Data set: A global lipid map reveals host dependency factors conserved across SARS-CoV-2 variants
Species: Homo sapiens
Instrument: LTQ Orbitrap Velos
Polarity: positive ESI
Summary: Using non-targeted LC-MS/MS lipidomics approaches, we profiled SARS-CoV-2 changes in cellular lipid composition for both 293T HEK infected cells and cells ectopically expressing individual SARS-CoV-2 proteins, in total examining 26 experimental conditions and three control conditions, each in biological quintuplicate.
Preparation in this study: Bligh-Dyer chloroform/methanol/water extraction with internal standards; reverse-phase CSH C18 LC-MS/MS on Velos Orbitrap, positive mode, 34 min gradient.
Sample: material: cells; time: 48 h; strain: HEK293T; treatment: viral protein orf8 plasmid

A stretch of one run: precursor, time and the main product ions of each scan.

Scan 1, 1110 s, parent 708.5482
strong (>30%): 184.0619 185.0774
medium (5-30%): 186.0620

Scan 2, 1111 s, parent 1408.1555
strong (>30%): 703.5712 704.5750 705.5422 886.7289 887.6284 888.6370
medium (5-30%): 686.6968 718.6283

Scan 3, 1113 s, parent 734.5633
strong (>30%): 183.9778
medium (5-30%): 184.9864 185.9762

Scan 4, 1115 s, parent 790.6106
strong (>30%): 605.5895 649.6185 732.5796
medium (5-30%): 184.1158 262.2972 591.6095 604.7752 610.6315 628.7123
weak (<5%): 524.5677 603.6779 612.7246 731.5564 747.6335

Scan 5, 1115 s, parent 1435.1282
strong (>30%): 703.6049 732.5952 915.5626
medium (5-30%): 731.9727 746.5734

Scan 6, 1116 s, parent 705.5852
strong (>30%): 184.0745
medium (5-30%): 185.0781 186.0789

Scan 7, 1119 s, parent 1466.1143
strong (>30%): 732.6293 733.6213 734.6223
medium (5-30%): 746.6552 747.6278 748.6142 916.7026 1407.0724
weak (<5%): 731.9824 917.6755

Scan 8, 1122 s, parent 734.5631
strong (>30%): 184.0892
medium (5-30%): 185.0440 186.0533

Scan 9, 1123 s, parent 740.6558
strong (>30%): 184.0584
medium (5-30%): 185.0691 186.0484 599.5419 722.6971

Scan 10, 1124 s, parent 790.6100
strong (>30%): 184.0220 732.5220
medium (5-30%): 605.3851 649.5274 731.7077

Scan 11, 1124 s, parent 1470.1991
strong (>30%): 732.5685 738.7180 915.6797
medium (5-30%): 738.0715 746.6243 914.9629
weak (<5%): 720.6940 733.4785 752.6923

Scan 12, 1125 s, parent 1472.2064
strong (>30%): 732.5709 733.6101 734.6140 738.6341 739.6653 740.6871 915.6796 916.6619 917.6332
medium (5-30%): 746.6398 747.5784 748.6027 914.7476
weak (<5%): 753.7018

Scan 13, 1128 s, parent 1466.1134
strong (>30%): 732.5334 733.5325 734.5244
medium (5-30%): 746.5996 747.5493 748.5571
weak (<5%): 916.5646 917.5787 1407.1254

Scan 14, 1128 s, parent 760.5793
strong (>30%): 184.0746
medium (5-30%): 185.0781 186.0789 577.5667 701.5601

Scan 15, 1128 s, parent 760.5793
strong (>30%): 184.0088 701.5074
medium (5-30%): 185.0205
weak (<5%): 186.0093 577.6461

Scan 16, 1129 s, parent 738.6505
strong (>30%): 184.0058
medium (5-30%): 185.0175 721.6368

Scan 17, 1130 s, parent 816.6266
strong (>30%): 184.0742
medium (5-30%): 166.9700 189.8062 221.8600 270.1780 272.1805 287.1087 317.6735 413.4151 453.4722 476.3203 497.7252 566.6810 620.8669 631.5622 698.3688
weak (<5%): 106.9789

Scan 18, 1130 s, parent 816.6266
strong (>30%): 758.4792
medium (5-30%): 631.5919 675.5182
weak (<5%): 630.5925

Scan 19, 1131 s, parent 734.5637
strong (>30%): 184.0840 185.0761
medium (5-30%): 186.0826 482.4498

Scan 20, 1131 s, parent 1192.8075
strong (>30%): 841.5316 897.6968 989.6174 1007.4581 1045.8357 1062.6360 1063.5792 1101.7087 1118.0924 1119.0172 1119.6920
medium (5-30%): 259.1628 745.4598 785.6074 787.5780 839.6092 843.5768 895.2657 899.6246 951.6021 1005.2310 1006.2153

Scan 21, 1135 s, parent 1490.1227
strong (>30%): 732.5286 758.5242
medium (5-30%): 746.5710 772.5562 941.7485
weak (<5%): 915.6617 1431.0845

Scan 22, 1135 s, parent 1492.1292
strong (>30%): 732.5120 733.5446 734.5702 758.5415 759.5756 760.5625
medium (5-30%): 746.5457 747.5624 748.6422 772.5255 773.5546 774.6245 942.6465 1433.2670
weak (<5%): 916.7606 917.6671 943.7056 1432.5332

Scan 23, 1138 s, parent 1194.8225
strong (>30%): 675.4268 729.2092 731.4675 784.7350 785.4108 840.8310 897.1244
medium (5-30%): 563.2983 619.3688 727.8139 783.4136 786.0957 787.5185 843.6287 895.7695 899.6239 953.4935
weak (<5%): 841.9726 842.9861 951.9813 952.8604

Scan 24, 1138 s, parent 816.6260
strong (>30%): 758.5535
medium (5-30%): 631.4730 675.5739 757.7047
weak (<5%): 478.5060 756.5556

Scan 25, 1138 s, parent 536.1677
strong (>30%): 149.0458 281.0527 299.0635 415.0390
medium (5-30%): 167.0564 221.0856 223.0650 239.0964 344.9783 359.0304
weak (<5%): 91.0579 225.0442 341.0198

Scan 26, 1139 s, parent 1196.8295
strong (>30%): 219.1758 563.2311 564.2344 565.2374 619.2943 620.2973 621.3008 675.3567 676.3604 677.3630 732.4233 733.4261 901.6152
medium (5-30%): 220.1792 415.1773 730.2983 731.4213 788.4873 789.4894 844.5490 845.5530 900.6128

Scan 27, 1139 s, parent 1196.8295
strong (>30%): 676.4045 729.2427 730.3002 731.3738 732.4849 785.2541 786.2943 787.2950 841.0419 842.3500 843.3716 898.4333
medium (5-30%): 564.2968 619.3391 620.3727 675.4414 677.4104 733.4776 788.4829 896.6847 897.6151 899.3820

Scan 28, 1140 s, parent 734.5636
strong (>30%): 184.0637 185.0679
medium (5-30%): 186.0815
weak (<5%): 482.4061

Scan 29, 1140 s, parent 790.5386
strong (>30%): 649.6779 650.2834
medium (5-30%): 605.6637

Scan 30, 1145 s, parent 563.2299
strong (>30%): 231.0954 249.1251 397.2010 457.1988
medium (5-30%): 149.0513 159.0631 161.0626 171.0797 189.0704 201.0520 213.0617 219.1968 297.0644 349.1649 367.0688 379.1569 415.1845
weak (<5%): 185.0833 187.0974 307.0908 545.0991
